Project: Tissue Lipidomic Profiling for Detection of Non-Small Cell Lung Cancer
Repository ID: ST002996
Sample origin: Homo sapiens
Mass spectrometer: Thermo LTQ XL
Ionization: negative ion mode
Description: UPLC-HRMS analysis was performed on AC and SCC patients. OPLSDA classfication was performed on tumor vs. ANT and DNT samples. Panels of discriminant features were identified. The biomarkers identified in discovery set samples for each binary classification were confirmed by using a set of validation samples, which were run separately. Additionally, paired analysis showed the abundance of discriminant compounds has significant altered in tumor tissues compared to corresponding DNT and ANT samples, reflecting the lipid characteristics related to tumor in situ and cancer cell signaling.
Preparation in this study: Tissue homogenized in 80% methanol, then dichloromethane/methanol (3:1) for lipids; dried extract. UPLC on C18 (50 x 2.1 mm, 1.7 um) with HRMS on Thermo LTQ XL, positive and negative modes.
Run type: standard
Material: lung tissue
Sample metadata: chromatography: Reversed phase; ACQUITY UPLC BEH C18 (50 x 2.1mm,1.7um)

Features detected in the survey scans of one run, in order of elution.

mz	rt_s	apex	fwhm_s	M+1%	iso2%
159.9781	501	2.6e4	23	-	-
179.9806	501	2.2e4	45	-	-
213.9106	501	2.1e4	19	-	-
127.0378	501	2.0e4	62	-	-
143.0703	501	1.8e4	15	-	-
184.8891	503	3.6e4	150	-	-
224.0575	503	2.7e4	28	-	-
323.0601	503	2.4e4	11	-	-
193.0293	503	2.3e4	26	-	-
167.9850	503	1.9e4	21	-	-
623.5299	505	5.0e4	10	-	-
149.0234	505	3.3e4	135	-	-
199.8495	505	2.8e4	81	-	-
298.9576	505	2.8e4	21	-	-
728.5333	505	2.7e4	32	-	-
214.0619	505	2.5e4	32	-	-
255.8441	505	2.4e4	32	-	-
239.0574	505	2.2e4	19	-	-
169.0863	505	1.9e4	13	-	-
827.5901	507	4.2e4	131	-	-
524.0935	507	2.8e4	77	-	-
809.6353	507	2.8e4	83	-	-
487.0269	507	2.1e4	47	-	-
112.9890	509	5.8e4	28	-	-
219.0089	509	3.4e4	66	-	-
326.8660	509	2.9e4	26	-	-
340.2037	509	2.6e4	38	-	-
215.0570	509	2.3e4	32	-	-
377.0991	509	2.1e4	19	-	-
148.0143	509	1.8e4	28	-	-
187.8882	512	3.6e4	201	-	-
518.9897	512	2.2e4	11	-	-
259.9339	512	2.0e4	11	-	-
186.1130	512	1.8e4	26	-	-
152.0637	514	3.5e4	144	-	-
161.8847	514	2.7e4	19	-	-
236.0576	514	2.2e4	11	-	-
135.0441	514	2.2e4	45	-	-
295.9663	514	2.0e4	15	-	-
201.9404	514	1.9e4	34	-	-
437.0420	514	1.8e4	13	-	-
185.0816	516	3.5e4	72	-	-
308.0406	516	3.1e4	65	-	-
177.0187	516	2.9e4	64	-	-
127.0138	516	2.2e4	15	-	-
179.0349	516	1.9e4	19	-	-
191.0567	516	1.9e4	36	-	-
667.0634	518	4.0e4	112	-	-
176.0346	518	2.9e4	23	-	-
257.9684	518	2.3e4	17	-	-
169.0148	518	2.0e4	21	-	-
143.0352	520	4.0e4	23	-	-
222.0420	520	2.5e4	36	-	-
198.9662	520	2.3e4	21	-	-
452.9235	520	1.8e4	21	-	-
217.0141	522	4.0e4	108	-	-
151.0504	522	3.1e4	70	-	-
357.9533	522	3.0e4	107	-	-
222.8780	522	2.6e4	68	-	-
212.0573	522	2.1e4	23	-	-
117.9275	522	1.8e4	19	-	-
537.1083	524	3.4e4	13	-	-
211.8824	524	3.3e4	149	-	-
112.9512	524	3.2e4	110	-	-
279.0100	524	2.9e4	104	-	-
102.9555	524	2.7e4	49	-	-
507.1119	524	2.5e4	21	-	-
134.0237	524	2.4e4	30	-	-
321.0614	524	1.7e4	15	-	-
352.9537	526	3.8e4	175	-	-
191.0457	526	3.1e4	110	-	-
118.0286	526	2.8e4	87	-	-
124.9981	526	2.6e4	32	-	-
345.0620	526	2.4e4	70	-	-
157.0862	526	2.3e4	32	-	-
221.0466	526	2.3e4	30	-	-
217.0726	526	2.2e4	26	-	-
166.9235	526	2.0e4	17	-	-
216.0413	526	1.8e4	21	-	-
213.9107	526	1.8e4	11	-	-
143.0352	529	5.1e4	30	-	-
181.0627	529	4.3e4	72	-	-
515.0578	529	2.8e4	30	-	-
193.0513	529	2.8e4	55	-	-
323.0602	529	2.4e4	30	-	-
331.9729	529	2.0e4	11	-	-
455.0617	531	3.2e4	53	-	-
581.0510	531	3.1e4	79	-	-
170.0462	531	3.0e4	30	-	-
219.0517	531	2.8e4	79	-	-
124.0029	531	2.5e4	60	-	-
212.0462	531	2.4e4	30	-	-
505.0993	531	2.3e4	36	-	-
216.9970	531	2.3e4	28	-	-
198.0779	531	2.2e4	34	-	-
278.0933	531	1.8e4	21	-	-
232.9146	533	2.7e4	23	-	-
201.1127	533	2.5e4	21	-	-
173.0350	535	2.9e4	77	-	-
212.8815	535	2.8e4	72	-	-
164.8948	535	2.8e4	88	-	-
387.0105	535	2.5e4	21	-	-
253.0444	535	2.4e4	38	-	-
187.0507	535	2.2e4	53	-	-
123.0552	535	2.1e4	13	-	-
165.0298	535	2.1e4	17	-	-
221.1544	535	2.1e4	30	-	-
166.0403	535	2.0e4	40	-	-
206.0467	535	1.9e4	15	-	-
355.9528	537	5.1e4	72	-	-
187.0143	537	2.8e4	17	-	-
136.0393	537	2.5e4	95	-	-
369.1212	537	2.2e4	53	-	-
153.0185	537	2.1e4	21	-	-
143.0704	537	2.0e4	34	-	-
356.9517	539	4.1e4	138	-	-
325.9558	539	3.1e4	47	-	-
161.8849	539	2.5e4	26	-	-
435.0763	541	3.4e4	55	-	-
439.0769	541	3.3e4	87	-	-
262.9786	541	3.3e4	66	-	-
285.9674	541	3.0e4	72	-	-
724.9109	541	2.6e4	55	-	-
204.0299	541	2.6e4	28	-	-
346.9974	541	2.5e4	28	-	-
134.0462	541	1.9e4	83	-	-
190.0253	541	1.8e4	17	-	-
145.0507	543	5.6e4	25	-	-
177.0299	543	3.5e4	212	-	-
427.1296	543	3.3e4	82	-	-
225.0778	543	2.5e4	19	-	-
206.0715	543	2.3e4	34	-	-
528.0858	543	2.1e4	45	-	-
300.9026	543	2.0e4	15	-	-
314.9529	546	3.9e4	111	-	-
162.0665	546	3.5e4	137	-	-
471.0775	546	2.7e4	13	-	-
125.0233	546	2.7e4	47	-	-
295.9662	546	2.4e4	28	-	-
249.0786	546	1.8e4	26	-	-
189.8884	546	1.8e4	13	-	-
116.9197	548	5.0e4	121	-	-
121.0032	548	3.7e4	223	-	-
728.5336	548	3.4e4	26	-	-
437.0418	548	3.3e4	26	-	-
226.9660	548	2.5e4	102	-	-
129.0124	548	2.5e4	15	-	-
290.0398	548	2.5e4	15	-	-
222.8779	550	3.2e4	74	-	-
295.0131	550	2.4e4	112	-	-
683.2259	550	2.2e4	47	-	-
342.1292	550	2.1e4	23	-	-
214.0619	550	2.0e4	32	-	-
200.0570	550	1.9e4	11	-	-
295.0476	552	3.5e4	40	-	-
140.0343	552	3.1e4	81	-	-
147.0298	552	2.6e4	47	-	-
374.9071	552	2.6e4	26	-	-
181.0626	554	4.5e4	23	-	-
174.0013	554	3.5e4	204	-	-
487.0274	554	2.8e4	40	-	-
255.0724	554	2.6e4	47	-	-
177.0187	554	2.6e4	15	-	-
103.0388	554	2.4e4	38	-	-
234.1580	554	2.3e4	23	-	-
213.0414	554	2.3e4	32	-	-
291.0343	554	2.0e4	77	-	-
145.0861	554	1.6e4	19	-	-
112.9882	556	5.6e4	13	-	-
211.0622	556	3.6e4	136	-	-
295.0823	556	3.2e4	15	-	-
271.2284	556	2.9e4	78	-	-
298.9575	556	2.9e4	52	-	-
135.0441	556	2.6e4	11	-	-
159.9781	556	2.5e4	70	-	-
213.0777	556	2.2e4	26	-	-
212.0575	556	2.1e4	21	-	-
195.0503	556	1.9e4	21	-	-
377.0990	556	1.8e4	23	-	-
455.0619	558	3.8e4	13	-	-
208.0624	558	2.5e4	73	-	-
170.0717	558	2.1e4	13	-	-
123.0552	558	2.0e4	19	-	-
159.9748	561	5.3e4	128	-	-
169.0863	561	2.8e4	53	-	-
127.0376	561	2.5e4	15	-	-
215.0570	561	2.3e4	32	-	-
221.0298	561	2.1e4	28	-	-
145.0507	563	4.2e4	19	-	-
707.1840	563	2.6e4	15	-	-
327.0716	563	2.2e4	34	-	-
238.0733	563	2.1e4	51	-	-
452.9239	563	2.0e4	13	-	-
144.0656	563	1.9e4	17	-	-
250.9650	563	1.6e4	23	-	-
216.0071	565	3.4e4	148	-	-
115.0388	565	3.3e4	79	-	-
808.9927	565	2.2e4	30	-	-
219.0517	565	2.2e4	28	-	-
198.9412	565	2.1e4	34	-	-
187.0144	565	2.0e4	17	-	-
218.0468	565	1.7e4	17	-	-
222.0780	567	2.6e4	17	-	-
167.9851	567	2.0e4	47	-	-
198.0668	569	2.2e4	36	-	-
190.0616	569	2.1e4	19	-	-
177.0188	571	3.2e4	21	-	-
363.0104	571	2.9e4	75	-	-
156.9802	571	2.3e4	21	-	-
193.0513	571	1.9e4	40	-	-
110.0235	573	3.4e4	44	-	-
309.1745	573	3.3e4	92	-	-
178.9931	573	3.1e4	72	-	-
120.0443	573	2.7e4	13	-	-
166.0139	573	2.6e4	60	-	-
165.0298	573	2.6e4	40	-	-
192.8899	573	2.0e4	30	-	-
291.0343	573	2.0e4	34	-	-
298.0041	573	1.8e4	11	-	-
145.0507	575	5.0e4	28	-	-
160.0144	575	3.2e4	19	-	-
230.9559	575	3.2e4	67	-	-
396.1129	575	2.5e4	28	-	-
135.9700	575	2.3e4	50	-	-
387.0109	575	2.2e4	23	-	-
502.0947	578	4.8e4	70	-	-
728.5332	578	2.7e4	32	-	-
295.0823	578	2.6e4	17	-	-
189.0411	578	2.2e4	13	-	-
181.0047	578	1.9e4	40	-	-
396.8919	578	1.9e4	17	-	-
184.0621	580	3.4e4	45	-	-
360.9546	580	3.3e4	103	-	-
164.0346	580	3.3e4	30	-	-
135.8937	580	3.0e4	70	-	-
220.0625	580	2.5e4	85	-	-
279.9883	582	4.1e4	13	-	-
157.0109	582	3.4e4	140	-	-
295.0132	582	2.7e4	46	-	-
280.9900	582	2.5e4	17	-	-
210.0417	582	2.5e4	32	-	-
204.0299	582	2.4e4	56	-	-
251.0415	582	1.7e4	17	-	-
627.5325	584	5.2e4	13	-	-
180.0299	584	2.8e4	28	-	-
202.0618	584	2.8e4	19	-	-
285.9674	584	2.5e4	41	-	-
127.0026	584	2.3e4	36	-	-
514.8937	584	2.2e4	15	-	-
127.0368	584	2.2e4	27	-	-
225.0614	584	2.1e4	8	-	-
507.1121	584	1.8e4	25	-	-
286.9703	586	3.3e4	40	-	-
134.0462	586	2.0e4	13	-	-
181.1381	586	2.0e4	39	-	-
143.0352	588	4.4e4	45	-	-
132.9224	588	3.8e4	138	-	-
143.0703	588	2.6e4	21	-	-
178.0616	588	2.1e4	28	-	-
162.0301	590	4.9e4	207	-	-
548.1503	590	3.0e4	76	-	-
182.9880	590	2.8e4	36	-	-
193.0293	590	2.6e4	30	-	-
201.1128	590	2.5e4	45	-	-
518.9898	590	2.4e4	45	-	-
198.9663	590	2.2e4	15	-	-
109.9984	590	1.7e4	13	-	-
182.0464	593	4.7e4	47	-	-
700.9091	593	2.9e4	21	-	-
248.9556	593	2.2e4	13	-	-
683.2260	593	2.0e4	21	-	-
148.0143	593	1.9e4	20	-	-
149.0347	594	5.5e4	81	-	-
188.0460	594	4.6e4	44	-	-
487.0270	594	3.1e4	71	-	-
187.0143	594	2.6e4	12	-	-
158.0814	594	2.4e4	34	-	-
201.9404	594	2.3e4	27	-	-
127.0139	594	1.9e4	14	-	-
310.1319	594	1.8e4	14	-	-
307.1456	594	1.7e4	33	-	-
362.9414	597	3.9e4	100	-	-
295.9666	597	3.1e4	21	-	-
545.0704	597	2.8e4	31	-	-
168.0560	597	2.6e4	17	-	-
167.9850	597	2.3e4	11	-	-
151.0391	599	3.0e4	137	-	-
224.0575	599	2.7e4	84	-	-
345.0619	599	2.6e4	35	-	-
396.1127	599	2.5e4	15	-	-
273.0610	599	2.3e4	12	-	-
307.0671	599	1.8e4	20	-	-
157.0862	599	1.8e4	17	-	-
331.9730	601	2.8e4	60	-	-
144.0656	601	2.1e4	17	-	-
305.0508	601	1.9e4	24	-	-
112.9517	602	3.6e4	143	-	-
440.8896	602	2.1e4	24	-	-
377.0993	602	2.0e4	10	-	-
607.0428	603	3.8e4	39	-	-
700.9091	603	3.1e4	26	-	-
707.1838	603	2.8e4	23	-	-
357.0988	603	2.3e4	14	-	-
340.2036	605	2.4e4	14	-	-
259.9341	606	2.9e4	43	-	-
135.0441	606	2.6e4	13	-	-
223.7981	606	2.5e4	27	-	-
363.0103	606	2.4e4	25	-	-
369.1214	606	2.0e4	15	-	-
528.0857	606	1.8e4	22	-	-
143.0351	607	3.8e4	21	-	-
290.0397	607	3.4e4	54	-	-
236.1054	607	2.8e4	174	-	-
341.0498	607	2.8e4	26	-	-
127.0383	607	2.4e4	22	-	-
368.8901	607	2.1e4	20	-	-
278.0936	607	2.0e4	14	-	-
241.0929	607	1.9e4	13	-	-
187.0255	608	2.7e4	46	-	-
232.9146	608	2.6e4	69	-	-
250.9649	608	2.5e4	21	-	-
125.0233	608	2.2e4	9	-	-
225.0614	609	3.7e4	22	-	-
134.9869	609	3.2e4	119	-	-
435.0763	609	2.8e4	39	-	-
649.5540	609	2.2e4	21	-	-
127.0385	609	2.0e4	16	-	-
415.9258	609	1.9e4	6	-	-
591.0775	610	3.8e4	51	-	-
226.9659	610	3.0e4	37	-	-
159.0192	610	2.7e4	47	-	-
331.0666	610	2.6e4	18	-	-
505.0993	610	2.2e4	66	-	-
374.9071	610	1.5e4	11	-	-
421.0158	612	5.0e4	259	-	-
455.0619	612	4.0e4	22	-	-
124.9981	612	3.0e4	49	-	-
974.9781	612	2.6e4	29	-	-
210.0781	612	2.2e4	27	-	-
683.1223	612	2.1e4	12	-	-
198.0669	613	3.2e4	27	-	-
453.0870	613	2.8e4	51	-	-
353.9550	613	2.7e4	39	-	-
387.0108	613	2.7e4	14	-	-
446.0767	613	2.3e4	12	-	-
202.0618	613	2.2e4	26	-	-
327.0717	613	2.0e4	9	-	-
539.0548	614	3.0e4	16	-	-
125.0345	614	2.1e4	13	-	-
176.9614	615	5.2e4	20	-	-
181.0626	615	4.6e4	48	-	-
163.0392	615	3.7e4	14	-	-
170.0716	615	2.6e4	7	-	-
169.0863	615	2.4e4	42	-	-
148.0143	615	2.2e4	7	-	-
117.0545	615	2.0e4	8	-	-
308.0406	616	2.5e4	119	-	-
135.0302	616	2.2e4	13	-	-
279.0098	617	5.4e4	7	-	-
219.0089	617	2.8e4	57	-	-
191.0569	617	2.7e4	8	-	-
158.0715	617	2.6e4	19	-	-
192.8899	617	2.6e4	7	-	-
187.0143	617	2.3e4	9	-	-
145.0860	617	2.3e4	13	-	-
223.0456	619	2.1e4	19	-	-
202.9393	620	2.7e4	12	-	-
325.9560	620	2.5e4	15	-	-
175.0506	620	2.5e4	27	-	-
166.0403	620	2.5e4	52	-	-
291.0341	620	2.3e4	33	-	-
257.9684	620	2.1e4	40	-	-
683.2261	620	2.0e4	7	-	-
159.0555	620	1.9e4	9	-	-
230.9559	621	3.6e4	107	-	-
190.0617	621	3.4e4	22	-	-
286.9702	621	2.2e4	36	-	-
179.0348	621	1.9e4	21	-	-
143.0351	622	4.3e4	20	-	-
177.0187	622	2.6e4	39	-	-
219.0519	622	2.5e4	50	-	-
298.9576	622	2.5e4	18	-	-
261.9870	622	2.1e4	14	-	-
234.0782	622	2.0e4	15	-	-
707.1845	623	2.9e4	55	-	-
165.0298	623	2.6e4	40	-	-
220.0626	623	2.6e4	13	-	-
142.0500	623	2.3e4	13	-	-
206.0468	623	2.3e4	14	-	-
213.0777	623	2.2e4	30	-	-
196.0511	623	2.2e4	24	-	-
180.9229	625	3.7e4	75	-	-
295.0823	625	3.5e4	36	-	-
118.0286	625	2.8e4	47	-	-
262.9786	625	2.7e4	20	-	-
176.0346	625	1.9e4	28	-	-
357.9531	625	1.9e4	13	-	-
123.0552	626	3.4e4	40	-	-
113.0178	626	2.9e4	16	-	-
341.0497	626	2.8e4	36	-	-
